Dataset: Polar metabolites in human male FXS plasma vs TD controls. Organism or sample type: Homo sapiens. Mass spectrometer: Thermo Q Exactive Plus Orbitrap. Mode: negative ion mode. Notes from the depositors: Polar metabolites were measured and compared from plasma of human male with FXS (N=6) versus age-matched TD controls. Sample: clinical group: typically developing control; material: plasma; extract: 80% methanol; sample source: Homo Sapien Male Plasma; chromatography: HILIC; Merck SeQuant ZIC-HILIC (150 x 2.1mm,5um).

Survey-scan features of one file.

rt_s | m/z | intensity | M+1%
494 | 311.110 | 1.0e5 | -
494 | 321.024 | 9.8e4 | -
494 | 137.986 | 7.1e4 | -
494 | 138.055 | 6.8e4 | -
495 | 91.029 | 7.7e5 | -
495 | 122.035 | 6.8e5 | -
495 | 130.040 | 6.1e5 | -
495 | 80.964 | 6.1e5 | -
495 | 273.008 | 5.3e5 | 11
495 | 150.066 | 4.5e5 | -
495 | 144.056 | 3.0e5 | -
495 | 177.077 | 2.7e5 | -
495 | 133.040 | 2.5e5 | -
495 | 160.051 | 2.3e5 | -
495 | 129.091 | 2.3e5 | -
495 | 97.039 | 2.3e5 | -
495 | 213.089 | 2.3e5 | -
495 | 173.082 | 2.0e5 | -
495 | 158.046 | 1.9e5 | -
495 | 190.073 | 1.8e5 | -
495 | 135.055 | 1.7e5 | -
495 | 183.067 | 1.7e5 | -
495 | 201.077 | 1.7e5 | -
495 | 108.044 | 1.6e5 | -
495 | 120.019 | 1.5e5 | -
495 | 200.093 | 1.5e5 | -
495 | 185.082 | 1.5e5 | -
495 | 253.083 | 1.2e5 | -
495 | 223.073 | 9.3e4 | -
495 | 384.045 | 8.2e4 | -
495 | 139.050 | 8.1e4 | -
495 | 215.093 | 8.0e4 | -
495 | 249.089 | 6.7e4 | -
496 | 375.950 | 6.8e5 | 17
496 | 468.118 | 1.6e5 | 21
497 | 297.973 | 6.7e5 | -
497 | 113.034 | 5.7e5 | -
497 | 133.051 | 5.3e5 | -
497 | 158.008 | 3.6e5 | -
497 | 114.018 | 3.4e5 | -
497 | 173.957 | 3.2e5 | -
497 | 96.984 | 2.9e5 | -
497 | 453.928 | 2.2e5 | 32
497 | 174.954 | 2.0e5 | -
497 | 119.024 | 2.0e5 | -
497 | 210.078 | 1.8e5 | -
497 | 74.992 | 1.5e5 | -
497 | 362.064 | 1.3e5 | -
497 | 103.998 | 1.3e5 | -
497 | 133.059 | 1.0e5 | -
497 | 124.016 | 9.8e4 | -
497 | 177.040 | 9.8e4 | -
497 | 203.056 | 8.0e4 | -
497 | 148.062 | 7.9e4 | -
497 | 94.987 | 6.9e4 | -
497 | 405.100 | 7.5e4 | -
497 | 404.105 | 7.4e4 | -
497 | 299.097 | 6.6e4 | -
498 | 377.086 | 4.0e5 | 16
498 | 190.035 | 3.7e5 | -
498 | 237.049 | 3.5e5 | 8
498 | 146.045 | 2.4e5 | -
498 | 139.006 | 2.3e5 | -
498 | 94.982 | 2.2e5 | -
498 | 473.163 | 2.1e5 | 24
498 | 212.056 | 1.9e5 | -
498 | 193.035 | 1.9e5 | -
498 | 210.931 | 1.7e5 | -
498 | 140.071 | 1.5e5 | -
498 | 208.028 | 1.5e5 | -
498 | 305.012 | 1.4e5 | -
498 | 155.946 | 1.4e5 | -
498 | 132.048 | 1.3e5 | -
498 | 173.008 | 1.2e5 | -
498 | 173.056 | 9.1e4 | -
498 | 298.972 | 7.8e4 | -
498 | 196.028 | 7.3e4 | -
498 | 456.984 | 7.2e4 | -
498 | 236.077 | 7.0e4 | -
498 | 257.078 | 9.1e4 | -
498 | 238.072 | 7.3e4 | -
500 | 122.975 | 5.7e5 | -
500 | 170.996 | 5.2e5 | -
500 | 467.010 | 5.0e5 | 20
500 | 171.077 | 4.7e5 | -
500 | 266.089 | 2.8e5 | -
500 | 243.018 | 2.5e5 | -
500 | 216.064 | 2.5e5 | -
500 | 197.056 | 2.3e5 | -
500 | 110.975 | 1.7e5 | -
500 | 147.029 | 1.5e5 | -
500 | 484.880 | 1.5e5 | 29
500 | 267.072 | 1.3e5 | -
500 | 155.045 | 1.3e5 | -
500 | 388.892 | 1.2e5 | -
500 | 144.066 | 1.1e5 | -
500 | 395.131 | 1.0e5 | -
500 | 169.061 | 9.8e4 | -
500 | 454.046 | 9.1e4 | -
500 | 329.125 | 7.3e4 | -
500 | 369.083 | 6.9e4 | -
500 | 466.869 | 6.8e4 | -
500 | 406.903 | 4.6e5 | 25
500 | 297.153 | 4.4e5 | 18
500 | 431.002 | 1.3e5 | -
500 | 371.022 | 1.1e5 | -
500 | 336.899 | 1.1e5 | 34
500 | 319.103 | 1.1e5 | -
500 | 377.002 | 1.0e5 | -
500 | 449.000 | 9.7e4 | -
500 | 567.088 | 9.3e4 | -
500 | 271.094 | 7.1e4 | -
500 | 306.076 | 6.5e4 | -
500 | 485.134 | 6.5e4 | -
501 | 152.001 | 8.2e5 | -
501 | 135.944 | 7.2e5 | -
501 | 343.995 | 6.0e5 | 16
501 | 115.002 | 5.1e5 | -
501 | 339.200 | 4.2e5 | -
501 | 194.905 | 3.4e5 | -
501 | 232.028 | 3.4e5 | -
501 | 265.148 | 3.2e5 | -
501 | 191.019 | 3.1e5 | -
501 | 137.939 | 2.7e5 | -
501 | 305.099 | 2.2e5 | -
501 | 254.067 | 2.2e5 | -
501 | 103.002 | 1.9e5 | -
501 | 272.078 | 1.6e5 | -
501 | 293.045 | 9.3e4 | -
501 | 94.950 | 8.7e4 | -
501 | 189.040 | 8.7e4 | -
501 | 243.062 | 8.6e4 | -
501 | 497.083 | 8.3e4 | -
501 | 250.039 | 7.4e4 | -
501 | 231.062 | 7.3e4 | -
501 | 342.998 | 4.5e5 | -
501 | 236.056 | 1.2e5 | -
501 | 299.008 | 8.2e4 | -
502 | 133.050 | 4.0e5 | -
502 | 147.067 | 2.6e5 | -
502 | 174.040 | 2.1e5 | -
502 | 475.100 | 1.9e5 | -
502 | 78.973 | 8.5e4 | -
502 | 277.184 | 7.2e4 | -
503 | 447.038 | 2.3e5 | 21
503 | 429.027 | 7.4e4 | -
503 | 546.109 | 6.8e4 | -
504 | 262.987 | 9.4e4 | -
504 | 267.066 | 8.0e4 | -
504 | 500.089 | 6.5e4 | -
504 | 391.008 | 7.0e4 | -
505 | 545.105 | 2.8e5 | -
505 | 291.125 | 8.2e4 | -
506 | 291.031 | 1.9e5 | -
506 | 671.147 | 1.8e5 | 26
506 | 603.260 | 1.0e5 | -
506 | 682.051 | 8.7e4 | -
506 | 617.276 | 7.5e4 | -
506 | 509.094 | 7.4e4 | -
507 | 171.498 | 2.3e5 | -
507 | 143.082 | 1.4e5 | -
507 | 123.044 | 1.2e5 | -
508 | 126.055 | 1.2e5 | -
508 | 540.119 | 1.1e5 | -
509 | 311.020 | 7.1e5 | -
509 | 369.061 | 5.2e5 | -
509 | 164.001 | 3.6e5 | -
509 | 203.103 | 3.5e5 | -
509 | 163.943 | 2.7e5 | -
509 | 97.180 | 2.3e5 | -
509 | 989.607 | 2.0e5 | -
509 | 77.296 | 1.9e5 | -
509 | 212.075 | 1.8e5 | -
510 | 674.043 | 3.3e5 | -
510 | 369.010 | 3.0e5 | -
510 | 333.039 | 2.7e5 | -
511 | 200.995 | 7.1e5 | -
511 | 334.027 | 6.8e5 | -
511 | 72.771 | 6.2e5 | -
511 | 329.532 | 5.9e5 | -
511 | 82.258 | 5.7e5 | -
511 | 123.042 | 5.1e5 | -
511 | 348.004 | 4.9e5 | -
511 | 159.113 | 4.5e5 | -
511 | 73.230 | 4.2e5 | -
511 | 164.939 | 3.3e5 | -
511 | 187.072 | 3.0e5 | -
511 | 486.061 | 8.3e5 | 58
511 | 269.009 | 3.9e5 | -
511 | 667.057 | 2.7e5 | -
511 | 272.033 | 2.5e5 | -
511 | 462.068 | 2.4e5 | -
512 | 104.034 | 7.0e5 | -
512 | 662.071 | 5.9e5 | -
512 | 496.046 | 5.4e5 | 52
512 | 283.025 | 4.2e5 | -
512 | 228.990 | 4.1e5 | -
512 | 168.006 | 3.5e5 | -
512 | 291.052 | 3.3e5 | -
512 | 73.342 | 3.3e5 | -
512 | 816.099 | 2.3e5 | -
512 | 257.021 | 1.7e5 | -
512 | 125.984 | 1.7e5 | -
512 | 678.041 | 1.4e5 | -
513 | 651.581 | 5.0e5 | 68
513 | 256.001 | 4.9e5 | -
513 | 244.001 | 4.8e5 | -
513 | 681.051 | 4.7e5 | -
513 | 621.121 | 4.0e5 | -
513 | 301.035 | 2.7e5 | -
513 | 285.041 | 2.1e5 | -
513 | 228.042 | 1.7e5 | -
514 | 351.050 | 6.9e5 | -
514 | 291.057 | 4.3e5 | -
514 | 291.244 | 4.1e5 | -
514 | 328.998 | 3.8e5 | -
514 | 291.120 | 2.9e5 | -
514 | 513.023 | 2.7e5 | -
514 | 212.959 | 2.4e5 | -
514 | 113.034 | 2.0e5 | -
514 | 291.105 | 7.5e5 | -
514 | 329.057 | 6.1e5 | -
514 | 337.021 | 5.3e5 | -
514 | 291.032 | 3.8e5 | -
514 | 505.039 | 3.7e5 | -
514 | 328.837 | 3.5e5 | -
514 | 316.053 | 2.7e5 | -
514 | 240.042 | 1.9e5 | -
514 | 268.056 | 1.0e5 | -
515 | 651.080 | 7.5e5 | -
515 | 157.021 | 6.3e5 | -
515 | 294.091 | 4.6e5 | -
515 | 166.509 | 3.3e5 | -
515 | 248.097 | 1.5e5 | -
515 | 254.993 | 5.2e5 | -
515 | 291.134 | 4.6e5 | -
515 | 329.092 | 4.2e5 | -
515 | 290.923 | 3.6e5 | -
515 | 256.014 | 2.7e5 | -
515 | 285.035 | 1.8e5 | -
517 | 162.066 | 7.6e5 | -
517 | 88.039 | 6.7e5 | -
517 | 123.055 | 6.5e5 | -
517 | 187.062 | 6.3e5 | -
517 | 160.051 | 6.1e5 | -
517 | 202.073 | 5.1e5 | -
517 | 157.097 | 5.1e5 | -
517 | 116.024 | 4.8e5 | -
517 | 95.024 | 4.7e5 | -
517 | 189.077 | 4.5e5 | -
517 | 156.523 | 4.3e5 | -
517 | 201.087 | 4.1e5 | -
517 | 214.073 | 3.8e5 | -
517 | 261.073 | 3.6e5 | -
517 | 135.030 | 3.4e5 | -
517 | 225.089 | 3.4e5 | -
517 | 229.084 | 3.0e5 | -
517 | 329.069 | 2.7e5 | -
517 | 274.076 | 2.5e5 | -
517 | 164.082 | 2.3e5 | -
517 | 291.047 | 2.2e5 | -
517 | 670.058 | 2.0e5 | -
518 | 151.062 | 2.5e5 | -
518 | 291.115 | 3.0e5 | -
518 | 370.063 | 6.9e4 | -
519 | 96.976 | 8.4e5 | -
519 | 291.029 | 1.7e5 | -
519 | 97.181 | 1.4e5 | -
519 | 126.027 | 1.3e5 | -
520 | 540.118 | 1.2e5 | -
521 | 102.055 | 7.5e5 | -
521 | 75.007 | 6.5e5 | -
521 | 93.033 | 6.2e5 | -
521 | 88.039 | 5.5e5 | -
521 | 291.128 | 1.2e5 | -
521 | 291.043 | 9.0e4 | -
521 | 88.038 | 8.8e4 | -
521 | 233.078 | 6.8e4 | -
521 | 290.928 | 1.4e5 | -
521 | 617.276 | 8.1e4 | -
522 | 91.029 | 7.0e5 | -
522 | 133.051 | 5.7e5 | -
522 | 130.050 | 2.5e5 | -
522 | 108.038 | 2.2e5 | -
522 | 123.044 | 1.8e5 | -
522 | 290.920 | 1.3e5 | -
522 | 123.019 | 1.1e5 | -
522 | 140.045 | 1.1e5 | -
522 | 223.073 | 9.1e4 | -
522 | 171.498 | 7.3e4 | -
522 | 228.089 | 2.2e5 | -
522 | 230.104 | 1.4e5 | -
522 | 241.084 | 1.3e5 | -
522 | 242.104 | 1.2e5 | -
522 | 227.104 | 8.4e4 | -
522 | 269.116 | 8.3e4 | -
524 | 127.039 | 1.9e5 | -
524 | 129.038 | 1.8e5 | -
524 | 504.126 | 8.8e4 | -
524 | 117.055 | 7.3e4 | -
524 | 670.560 | 7.2e4 | -
525 | 158.046 | 1.9e5 | -
525 | 447.038 | 1.5e5 | -
525 | 685.032 | 1.2e5 | 58
525 | 603.260 | 9.5e4 | -
526 | 133.051 | 8.0e5 | -
526 | 88.039 | 6.1e5 | -
526 | 116.024 | 2.6e5 | -
526 | 210.078 | 2.4e5 | -
526 | 108.055 | 1.5e5 | -
526 | 646.083 | 1.1e5 | -
526 | 72.992 | 1.1e5 | -
526 | 266.089 | 9.3e4 | -
526 | 123.030 | 8.6e4 | -
526 | 84.942 | 8.0e4 | -
526 | 94.040 | 7.8e4 | -
526 | 138.055 | 7.2e4 | -
526 | 72.008 | 7.0e4 | -
526 | 146.024 | 6.9e4 | -
528 | 131.081 | 6.6e5 | -
528 | 176.992 | 3.6e5 | -
528 | 683.035 | 2.6e5 | -
528 | 177.992 | 2.0e5 | -
528 | 175.043 | 9.9e4 | -
528 | 118.050 | 8.3e4 | -
529 | 166.021 | 7.7e5 | 15
529 | 175.994 | 4.4e5 | -
529 | 174.088 | 3.8e5 | -
529 | 78.760 | 1.6e5 | -
529 | 139.006 | 1.4e5 | -
529 | 290.100 | 1.1e5 | -
530 | 607.133 | 3.5e5 | 22
530 | 631.091 | 1.0e5 | -
530 | 351.997 | 8.5e4 | -
530 | 684.038 | 7.6e4 | -
531 | 94.976 | 1.8e5 | -
531 | 138.030 | 1.1e5 | -
531 | 211.073 | 1.1e5 | -
531 | 137.023 | 1.0e5 | -
531 | 185.082 | 1.0e5 | -
531 | 174.066 | 1.0e5 | -
531 | 154.061 | 9.6e4 | -
531 | 102.018 | 6.7e4 | -
531 | 271.052 | 1.4e5 | -
532 | 173.008 | 6.3e5 | -
532 | 135.011 | 1.9e5 | -
532 | 124.006 | 1.6e5 | -
532 | 315.222 | 1.0e5 | -
532 | 340.022 | 8.7e4 | -
532 | 240.000 | 9.2e4 | -
534 | 132.029 | 6.3e5 | -
534 | 136.043 | 2.6e5 | -
534 | 374.979 | 7.5e4 | -
534 | 315.006 | 7.2e4 | -
534 | 315.072 | 7.1e4 | -
534 | 182.996 | 7.1e4 | -
534 | 154.086 | 6.7e4 | -
535 | 224.023 | 7.5e5 | 5
535 | 93.033 | 5.4e5 | -
535 | 123.901 | 9.6e4 | -
535 | 103.998 | 9.0e4 | -
535 | 148.062 | 7.7e4 | -
535 | 325.184 | 7.9e5 | -
535 | 297.153 | 3.9e5 | 21
535 | 339.200 | 3.6e5 | 20
536 | 112.039 | 8.5e5 | -
536 | 135.944 | 4.9e5 | -
536 | 94.976 | 1.7e5 | -
536 | 173.496 | 1.6e5 | -
536 | 94.987 | 7.0e4 | -
536 | 171.077 | 6.8e4 | -
538 | 91.029 | 4.8e5 | -
538 | 348.997 | 3.6e5 | 15
538 | 133.050 | 3.1e5 | -
538 | 300.005 | 2.5e5 | -
538 | 137.939 | 1.9e5 | -
538 | 119.024 | 1.7e5 | -
538 | 158.951 | 1.5e5 | -
538 | 305.099 | 1.3e5 | -
538 | 172.997 | 1.2e5 | -
538 | 195.050 | 1.2e5 | -
538 | 120.995 | 1.0e5 | -
538 | 171.006 | 8.4e4 | -
538 | 156.056 | 8.3e4 | -
538 | 119.060 | 8.1e4 | -
538 | 180.033 | 7.6e4 | -
538 | 326.188 | 1.6e5 | 13
538 | 499.150 | 9.6e4 | -
539 | 190.017 | 3.7e5 | -
539 | 139.006 | 2.7e5 | -
539 | 191.056 | 1.0e5 | -
539 | 236.929 | 8.2e4 | -
539 | 113.043 | 7.1e4 | -
539 | 192.981 | 7.1e4 | -
541 | 265.148 | 2.7e5 | -
541 | 426.023 | 1.1e5 | -
541 | 485.134 | 9.2e4 | -
541 | 169.061 | 6.9e4 | -
541 | 253.032 | 1.0e5 | -
541 | 388.892 | 9.8e4 | -
